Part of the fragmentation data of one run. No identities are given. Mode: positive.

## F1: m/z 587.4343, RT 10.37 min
strong (>30%): 87.0460 99.0820 115.0760 117.0917 157.1230 175.1347 558.0178
medium (5-30%): 59.0535 79.0670 101.0598 101.0948 108.0872 118.0954 137.1087 155.0798 159.1405 166.1278 175.0751 203.0915 232.1127 233.1766 251.1920 291.2171 301.1766 309.2181 333.2042 559.0339 585.4485
weak (<5%): 88.0475 133.0862 303.1965 357.2060 425.3180 483.3604

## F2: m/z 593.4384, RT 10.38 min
strong (>30%): 87.0452 99.0813 108.0861 115.0750 117.0908 137.1065 157.1229 166.1269 175.1332 233.1757 389.2528 447.2946 505.3395 563.3827 590.4047
medium (5-30%): 81.0322 101.0983 186.1237 215.1463 291.2190 313.2026 331.2146 371.2381 387.2385 390.2546 429.2848 445.2804 448.2974 487.3271 503.3232 506.3419 545.3651 561.3633 564.3833 590.0622 591.3979

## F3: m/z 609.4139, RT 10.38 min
strong (>30%): 609.4137
medium (5-30%): 174.0730 232.1144 233.1124
weak (<5%): 117.0913 155.0780 157.1228 175.0712 175.1335 203.0968 204.0952 249.0661 251.0626 261.1350 262.1353 307.1097 309.1011 329.1920 365.1447 389.2518 409.2716 429.2828 438.2921 438.7866 447.3012 467.3140 496.3373 505.3374 539.2721 563.3754

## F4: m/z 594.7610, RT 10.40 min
strong (>30%): 87.0457 99.0816 108.0869 115.0766 117.0921 137.1076 157.1228 175.1342 233.1762 389.2534 447.2954 505.3388 563.3809
medium (5-30%): 59.0525 79.0679 81.0341 101.0596 166.1302 186.1240 195.1507 215.1494 273.1658 291.2195 313.2002 331.2121 371.2450 387.2372 390.2594 429.2867 445.2867 448.3002 487.3279 503.3204 506.3420 561.3636 564.3870

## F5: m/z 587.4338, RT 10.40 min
strong (>30%): 87.0452 99.0831 115.0771 117.0923 175.1344
medium (5-30%): 59.0535 79.0667 97.0660 101.0953 108.0866 118.0961 137.1078 157.1245 173.1143 176.1376 233.1751 251.1869 333.2068 558.0167
weak (<5%): 291.2191

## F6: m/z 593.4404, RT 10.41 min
strong (>30%): 87.0456 99.0815 108.0871 115.0772 117.0922 157.1228 175.1340 389.2528 447.2973 505.3380 563.3796
medium (5-30%): 79.0662 137.1086 157.0845 166.1280 176.1381 186.1259 195.1510 215.1646 224.1744 233.1771 246.1139 255.1537 313.2000 331.2087 371.2401 429.2820 445.2755 448.2983 487.3273 503.3219 506.3434 545.3630 561.3643 564.3845 591.4016

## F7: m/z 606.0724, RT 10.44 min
strong (>30%): 155.0792 174.0737 175.0730 203.0944 232.1138 233.1133 249.0637 261.1371
medium (5-30%): 117.0922 154.0557 157.1243 161.0831 175.1348 183.0766 193.7736 204.0924 247.0485 251.0604 262.1318 290.1578 291.1575 305.0919 307.1050 319.1887 357.2093 365.1511 367.1456 409.2696 423.1918 438.8000 447.2942 481.2271 539.2679 541.2700 597.3191 603.4194

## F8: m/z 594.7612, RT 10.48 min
strong (>30%): 87.0448 99.0814 108.0869 115.0760 117.0920 137.1079 157.1223 166.1290 175.1339 233.1761 389.2519 447.2964 505.3370 563.3784
medium (5-30%): 59.0528 79.0653 97.0676 101.0965 158.1270 159.1405 186.1256 195.1506 224.1689 291.2173 313.2010 331.2118 332.2180 371.2423 390.2548 429.2856 448.2980 487.3287 503.3235 506.3421 561.3693 564.3813

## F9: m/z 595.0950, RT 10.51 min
strong (>30%): 87.0456 99.0815 108.0867 115.0768 117.0918 137.1061 157.1230 166.1301 175.1337 233.1748 389.2527 447.2940 505.3371 563.3777
medium (5-30%): 59.0534 79.0666 81.0326 157.1072 186.1270 195.1509 255.1606 291.2179 313.2015 329.1991 331.2128 371.2487 387.2294 390.2564 429.2873 445.2798 448.2944 503.3287 506.3509 545.3688 561.3593 564.3829

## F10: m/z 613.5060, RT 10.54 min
strong (>30%): 613.5053
medium (5-30%): 108.0870 117.0919 137.1076 157.1225 175.1329 447.2986 610.0840 610.4178
weak (<5%): 87.0459 99.0819 115.0642 115.0797 133.0872 166.1306 174.0739 175.0652 195.1503 233.1750 247.0500 249.0583 291.2189 331.2086 365.1462 389.2580 423.1853 445.2838 503.3178 505.3352 506.3418 561.3649 563.3792 564.3847 609.7521 610.7557 611.4790

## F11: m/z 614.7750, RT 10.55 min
strong (>30%): 99.0819 108.0867 115.0760 117.0933 157.1223 175.1337 233.1783 389.2576 447.2959 503.3207 505.3369 561.3729 563.3839
medium (5-30%): 87.0444 118.0962 137.1082 166.1292 175.0736 186.1295 211.0270 249.0659 255.1545 261.1369 273.1693 291.2186 331.2129 371.2414 385.2309 387.2350 423.1918 445.2644 448.2947 506.3474 539.2773 564.3865 612.4147

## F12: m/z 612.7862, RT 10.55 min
strong (>30%): 108.0864 117.0930 157.1229 175.1347 609.4132 609.7491 610.0854
medium (5-30%): 59.0533 87.0455 99.0815 115.0771 137.1060 166.1282 195.1537 209.0345 233.1770 244.1691 273.1615 291.2235 331.2110 371.2434 387.2417 389.2509 390.2570 429.2888 445.2778 447.2975 448.2977 503.3177 505.3372 561.3721 563.3784 564.3896 609.4761 610.4229 610.7422

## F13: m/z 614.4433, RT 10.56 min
strong (>30%): 87.0446 99.0818 108.0879 115.0760 117.0928 137.1067 157.1245 166.1283 175.1335 233.1732 389.2557 445.2755 447.2988 505.3374 563.3790
medium (5-30%): 174.0727 176.1399 195.1504 234.1795 247.0475 251.1871 255.1533 291.2178 313.2050 329.1808 331.2090 371.2455 387.2363 429.2865 448.3035 487.3274 503.3231 506.3391 545.3676 561.3627 564.3809

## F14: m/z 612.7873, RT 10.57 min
strong (>30%): 108.0858 117.0921 137.1084 157.1228 166.1294 175.1336 233.1771 389.2529 447.2964 505.3355 563.3823 609.4151 609.7498 610.0854
medium (5-30%): 87.0447 99.0823 101.0972 115.0767 174.0730 186.1274 195.1525 215.1684 311.1874 313.1976 331.2136 371.2430 387.2384 429.2889 445.2785 448.2978 487.3247 503.3294 561.3664 564.3884 610.4088 610.7546

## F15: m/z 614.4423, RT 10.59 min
strong (>30%): 87.0451 99.0809 108.0871 115.0767 117.0914 137.1074 157.1230 166.1295 175.1340 233.1764 389.2528 447.2949 505.3394 563.3768
medium (5-30%): 59.0523 81.0326 101.0961 157.1045 177.1152 186.1222 195.1520 291.2156 313.2034 329.1977 331.2099 371.2454 387.2351 390.2559 429.2856 445.2799 448.3029 487.3323 503.3210 506.3406 561.3632 603.4144

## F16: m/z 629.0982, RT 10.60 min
strong (>30%): 629.0976
weak (<5%): 117.0939 155.0778 174.0736 175.0717 175.1324 203.0946 232.1150 233.1171 233.1738 249.0626 262.1310 290.1595 313.2065 317.1735 331.2150 351.2270 365.1459 371.2437 380.2460 387.2363 389.2569 390.2526 409.2695 438.2903 438.7897 447.2945 467.3091 496.3316 505.3390 563.3827 621.4197

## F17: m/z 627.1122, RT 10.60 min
strong (>30%): 624.0373
medium (5-30%): 115.0767 117.0927 155.0782 174.0731 175.0731 175.1344 203.0931 232.1136 233.1148 261.1309 342.2202 380.2471 389.2554 409.2673 409.7654 438.2898 447.2941 467.3109 505.3393 542.0146 563.3775 621.4212 623.0306 625.0389
weak (<5%): 204.0903 262.1351 307.1065 313.1980 351.2253 365.1480 477.9936 496.8326 597.3154 625.5076

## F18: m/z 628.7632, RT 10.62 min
strong (>30%): 628.7627
weak (<5%): 117.0914 155.0787 157.1245 174.0721 175.0704 175.1347 203.0925 232.1144 233.1152 233.1743 249.0619 261.1358 290.1577 307.1052 329.1866 351.2299 371.2423 380.2440 389.2542 409.2694 438.2893 438.7914 447.2978 448.3012 467.3120 496.3320 505.3380 525.3530 539.2759 554.3715 563.3752 621.4174 625.4985

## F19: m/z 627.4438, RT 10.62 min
strong (>30%): 624.0357
medium (5-30%): 115.0768 117.0916 155.0782 174.0714 175.0714 175.1324 186.1252 203.0942 204.0934 232.1154 233.1144 249.0634 261.1349 290.1578 317.1762 351.2282 380.2488 380.7501 389.2530 409.2710 438.2944 438.7882 445.2821 447.2940 467.3115 467.8152 496.3337 505.3369 525.3469 542.0170 563.3791 621.4242 625.0342 625.5068

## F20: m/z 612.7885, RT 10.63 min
strong (>30%): 87.0459 99.0817 108.0868 115.0769 117.0916 137.1078 157.1227 166.1293 175.1344 233.1761 389.2538 447.2976 505.3350 563.3790
medium (5-30%): 59.0529 79.0653 186.1242 195.1503 215.1479 224.1717 291.2208 313.2021 331.2158 371.2434 387.2339 390.2591 429.2866 445.2787 448.2991 487.3230 503.3225 506.3408 545.3695 564.3752 609.4172 609.7477

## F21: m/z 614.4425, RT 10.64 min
strong (>30%): 87.0452 99.0820 108.0864 115.0757 117.0920 137.1067 157.1241 166.1281 175.1346 233.1770 389.2520 447.2953 505.3395 563.3792
medium (5-30%): 59.0538 79.0680 81.0321 101.0974 186.1263 195.1507 215.1484 255.1559 273.1685 291.2200 313.2002 331.2093 371.2471 387.2409 429.2821 445.2770 448.2992 487.3293 503.3271 506.3399 561.3634 564.3834

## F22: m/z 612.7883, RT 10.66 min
strong (>30%): 87.0461 99.0815 108.0872 115.0760 117.0921 137.1082 157.1224 166.1278 175.1345 233.1770 389.2544 447.2961 505.3407 563.3799
medium (5-30%): 79.0652 81.0329 101.0964 118.0960 186.1237 195.1503 215.1498 234.1805 255.1626 291.2199 313.2045 331.2090 332.2164 371.2416 390.2585 429.2866 445.2861 448.2996 487.3313 506.3442 545.3728 564.3835

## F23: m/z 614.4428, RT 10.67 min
strong (>30%): 87.0456 108.0870 115.0759 117.0918 137.1077 157.1237 175.1346 233.1763 389.2532 447.2965 505.3394 563.3799
medium (5-30%): 59.0529 79.0664 81.0310 97.0656 99.0806 118.0933 158.1280 166.1280 186.1249 195.1502 255.1592 291.2194 313.2007 331.2122 371.2449 390.2612 429.2853 445.2801 448.2980 487.3270 503.3230 506.3410 545.3699 564.3889

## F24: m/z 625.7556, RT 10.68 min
strong (>30%): 622.0325 623.0353
medium (5-30%): 477.9919 540.0099 541.0145 558.0194 624.0391
weak (<5%): 174.0742 393.9746 455.9895 475.9969

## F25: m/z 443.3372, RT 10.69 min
strong (>30%): 443.3371
weak (<5%): 441.3170

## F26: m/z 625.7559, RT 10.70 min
strong (>30%): 622.0331 623.0359
medium (5-30%): 477.9925 540.0096 541.0145 558.0217 624.0380
weak (<5%): 475.9948

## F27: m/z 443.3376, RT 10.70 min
strong (>30%): 443.3381
weak (<5%): 389.1763 399.2403 441.3142

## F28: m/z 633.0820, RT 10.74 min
strong (>30%): 629.4303 629.7658 630.1027
medium (5-30%): 87.0445 108.0901 115.0768 117.0910 174.0751 175.1358 195.1507 203.0947 204.0924 209.0344 233.1758 447.2957 505.3427 563.3792 621.4209 629.1038 630.4381
weak (<5%): 99.0813 155.0829 232.1146 261.1404 387.2364 503.3182 539.2753 622.4296 628.7647

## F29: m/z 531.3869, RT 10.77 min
strong (>30%): 531.3905
medium (5-30%): 381.8035 424.8038 426.7999 529.3738
weak (<5%): 318.7959 334.8082 354.8149 363.1730 379.8075 469.7974 487.8087 489.8028

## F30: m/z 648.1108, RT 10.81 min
strong (>30%): 648.1099
medium (5-30%): 337.1068
weak (<5%): 117.0919 155.0795 157.1239 174.0722 175.1350 186.1242 203.0928 232.1130 233.1774 261.1385 313.2023 331.2106 351.2253 371.2401 380.2474 389.2545 409.2691 438.2892 445.2861 447.2944 467.3101 467.8082 496.3367 496.8411 505.3407 525.8519 554.3926 563.3752 583.3898 621.4224 622.4117

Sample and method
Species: Homo sapiens
MS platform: maXis
Preparation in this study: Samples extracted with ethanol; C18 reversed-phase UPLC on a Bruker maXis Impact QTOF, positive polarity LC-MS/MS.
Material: skin swab
Clinical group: healthy late preterm infant
Method: C18 RP-UPLC maXis Impact positive mode
MassIVE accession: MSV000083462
